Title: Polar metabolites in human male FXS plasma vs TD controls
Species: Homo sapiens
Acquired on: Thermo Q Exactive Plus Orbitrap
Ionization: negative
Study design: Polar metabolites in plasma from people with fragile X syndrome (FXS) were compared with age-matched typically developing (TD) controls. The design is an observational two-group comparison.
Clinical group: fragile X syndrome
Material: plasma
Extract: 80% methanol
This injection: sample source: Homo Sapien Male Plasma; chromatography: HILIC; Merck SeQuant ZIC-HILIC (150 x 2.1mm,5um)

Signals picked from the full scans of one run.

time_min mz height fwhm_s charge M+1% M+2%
9.68 155.035 8.5e4 13 - - -
9.68 162.959 7.3e4 39 - - -
9.68 170.046 6.6e4 10 - - -
9.70 110.974 1.6e5 131 - - -
9.70 377.086 8.5e4 4 - - -
9.70 401.069 7.8e4 12 - - -
9.72 261.073 4.0e5 27 - - -
9.72 364.889 1.0e5 40 - - -
9.72 120.995 7.1e4 9 - - -
9.75 222.484 9.6e4 17 - - -
9.75 372.866 8.0e4 45 1 20 -
9.75 308.099 7.4e4 9 - - -
9.77 192.087 7.6e5 84 1 8 -
9.77 91.029 6.9e5 13 - - -
9.77 131.035 5.7e5 6 - - -
9.77 75.007 5.6e5 6 - - -
9.77 130.086 4.3e5 43 - - -
9.77 293.891 4.0e5 83 - - -
9.77 234.921 3.8e5 82 - - -
9.77 78.958 3.7e5 10 - - -
9.77 311.902 2.4e5 84 - - -
9.77 138.066 2.4e5 24 - - -
9.77 237.091 2.2e5 49 - - -
9.77 94.976 1.9e5 14 - - -
9.77 113.034 1.8e5 6 - - -
9.77 166.061 1.8e5 6 - - -
9.77 199.073 1.0e5 6 - - -
9.77 96.959 8.9e4 9 - - -
9.77 137.046 8.1e4 14 - - -
9.77 430.836 7.6e4 39 - - -
9.77 258.921 7.5e4 76 - - -
9.77 140.034 7.5e4 56 - - -
9.77 203.057 6.6e4 10 - - -
9.78 341.109 4.5e5 4 1 14 -
9.80 370.869 3.9e5 82 - - -
9.80 294.888 2.9e5 83 - - -
9.80 182.996 2.3e5 16 - - -
9.80 139.006 2.0e5 82 - - -
9.80 352.858 7.2e4 40 - - -
9.82 427.966 5.3e5 20 1 14 17
9.82 172.950 1.3e5 13 - - -
9.85 288.909 2.1e5 49 - - -
9.85 135.970 1.4e5 111 - - -
9.85 172.969 8.4e4 16 - - -
9.85 287.912 7.7e4 41 - - -
9.85 262.011 7.4e4 16 - - -
9.87 233.924 5.8e5 82 1 10 -
9.87 74.023 3.8e5 56 - - -
9.87 152.985 2.4e5 13 - - -
9.87 312.899 1.6e5 82 - - -
9.87 224.971 1.2e5 16 - - -
9.87 154.086 6.9e4 81 - - -
9.89 136.050 7.9e5 16 - - -
9.89 121.040 7.0e5 32 - - -
9.89 261.008 6.6e5 16 - - -
9.89 75.007 6.1e5 33 - - -
9.89 207.014 5.8e5 13 - - -
9.89 81.044 5.6e5 23 - - -
9.89 133.051 5.5e5 7 - - -
9.89 108.019 5.3e5 17 - - -
9.89 124.050 4.8e5 17 - - -
9.89 110.035 4.7e5 23 - - -
9.89 82.040 4.6e5 16 - - -
9.89 286.912 4.5e5 82 - - -
9.89 99.019 3.0e5 23 - - -
9.89 150.030 2.9e5 16 - - -
9.89 86.023 2.8e5 27 - - -
9.89 164.046 2.3e5 24 - - -
9.89 158.046 2.1e5 17 - - -
9.89 139.050 2.0e5 14 - - -
9.89 114.018 1.9e5 36 - - -
9.89 152.046 1.9e5 4 - - -
9.89 134.071 1.8e5 17 - - -
9.89 138.030 1.7e5 17 - - -
9.89 200.057 1.7e5 24 - - -
9.89 191.057 1.5e5 16 - - -
9.89 76.003 1.5e5 14 - - -
9.89 162.077 1.3e5 24 - - -
9.89 172.949 1.3e5 40 - - -
9.89 151.061 1.3e5 16 - - -
9.89 203.057 1.1e5 24 - - -
9.89 118.003 1.0e5 12 - - -
9.89 79.029 9.8e4 12 - - -
9.89 97.003 8.9e4 6 - - -
9.89 100.003 8.2e4 22 - - -
9.89 141.066 7.4e4 7 - - -
9.89 148.014 7.4e4 84 - - -
9.89 138.019 7.3e4 65 - - -
9.92 122.975 1.9e5 49 - - -
9.94 78.958 3.7e5 10 - - -
9.94 172.965 1.3e5 10 - - -
9.94 371.869 1.1e5 46 - - -
9.94 228.996 1.0e5 12 - - -
9.97 155.946 7.1e5 87 - - -
9.97 107.024 5.2e5 23 - - -
9.97 125.034 3.8e5 23 - - -
9.97 146.071 3.4e5 19 - - -
9.97 123.019 2.5e5 24 - - -
9.97 165.077 1.5e5 16 - - -
9.97 223.046 1.4e5 9 - - -
9.97 140.045 1.3e5 14 - - -
9.97 158.071 1.3e5 29 - - -
9.97 232.084 1.0e5 14 - - -
9.97 240.089 9.5e4 24 - - -
9.97 155.045 8.8e4 9 - - -
9.97 141.029 8.2e4 7 - - -
9.97 127.039 8.2e4 48 - - -
9.97 109.028 7.8e4 52 - - -
9.97 115.050 7.7e4 7 - - -
9.97 246.099 7.0e4 22 - - -
9.97 93.045 6.6e4 14 - - -
9.99 96.968 5.9e5 30 - - -
9.99 156.943 4.8e5 88 - - -
9.99 94.991 1.6e5 9 - - -
9.99 189.051 1.1e5 16 - - -
10.01 104.024 8.5e4 7 - - -
10.01 293.136 6.9e4 12 - - -
10.04 120.056 7.7e5 24 - - -
10.04 171.067 7.6e5 23 - - -
10.04 105.045 7.2e5 24 - - -
10.04 130.040 7.2e5 24 - - -
10.04 133.051 7.0e5 16 - - -
10.04 90.008 6.7e5 22 - - -
10.04 159.067 6.6e5 24 - - -
10.04 150.066 6.3e5 24 - - -
10.04 186.078 5.6e5 24 - - -
10.04 175.062 5.6e5 24 - - -
10.04 147.067 5.1e5 19 - - -
10.04 93.008 4.6e5 24 - - -
10.04 162.066 4.2e5 26 - - -
10.04 149.046 4.0e5 17 - - -
10.04 189.077 3.8e5 23 - - -
10.04 172.062 3.8e5 17 - - -
10.04 202.073 3.7e5 17 - - -
10.04 144.056 3.7e5 30 - - -
10.04 187.062 3.4e5 17 - - -
10.04 173.046 3.3e5 26 - - -
10.04 177.077 3.1e5 32 - - -
10.04 198.078 3.0e5 26 - - -
10.04 160.051 3.0e5 26 - - -
10.04 119.024 2.9e5 24 - - -
10.04 216.088 2.8e5 24 - - -
10.04 173.082 2.7e5 23 - - -
10.04 133.040 2.7e5 23 - - -
10.04 116.024 2.5e5 16 - - -
10.04 184.062 2.5e5 24 - - -
10.04 190.073 2.5e5 17 - - -
10.04 210.078 2.5e5 22 - - -
10.04 201.078 2.5e5 17 - - -
10.04 213.089 2.3e5 16 - - -
10.04 214.073 2.2e5 16 - - -
10.04 120.019 2.2e5 16 - - -
10.04 135.055 2.1e5 39 - - -
10.04 225.089 1.8e5 17 - - -
10.04 228.089 1.8e5 15 - - -
10.04 183.067 1.8e5 23 - - -
10.04 174.066 1.8e5 23 - - -
10.04 119.060 1.7e5 24 - - -
10.04 185.082 1.7e5 39 - - -
10.04 161.082 1.7e5 24 - - -
10.04 200.093 1.6e5 24 - - -
10.04 212.094 1.5e5 24 - - -
10.04 196.062 1.5e5 24 - - -
10.04 211.073 1.5e5 9 - - -
10.04 158.035 1.4e5 23 - - -
10.04 199.062 1.4e5 24 - - -
10.04 178.061 1.4e5 14 - - -
10.04 218.068 1.4e5 7 - - -
10.04 156.056 1.4e5 26 - - -
10.04 142.040 1.3e5 6 - - -
10.04 164.082 1.3e5 26 - - -
10.04 203.093 1.3e5 17 - - -
10.04 243.100 1.3e5 14 - - -
10.04 191.093 1.2e5 17 - - -
10.04 213.078 1.2e5 16 - - -
10.04 135.019 1.2e5 24 - - -
10.04 229.084 1.1e5 10 - - -
10.04 169.051 1.1e5 13 - - -
10.04 162.030 1.1e5 24 - - -
10.04 185.046 1.0e5 13 - - -
10.04 255.100 1.0e5 10 - - -
10.04 172.051 9.2e4 22 - - -
10.04 239.105 8.9e4 18 - - -
10.04 147.055 8.6e4 14 - - -
10.04 223.073 8.6e4 12 - - -
10.04 230.104 8.1e4 23 - - -
10.04 212.057 8.1e4 13 - - -
10.04 182.046 7.2e4 6 - - -
10.04 215.093 7.2e4 6 - - -
10.04 215.056 7.0e4 10 - - -
10.04 253.084 6.7e4 22 - - -
10.04 252.100 6.7e4 22 - - -
10.04 153.030 6.6e4 7 - - -
10.04 241.084 1.1e5 10 - - -
10.06 204.088 1.1e5 17 - - -
10.06 307.151 9.9e4 12 1 9 -
10.06 199.073 9.6e4 14 - - -
10.06 242.104 8.5e4 26 - - -
10.09 80.964 5.1e5 74 - - -
10.09 172.965 1.1e5 13 - - -
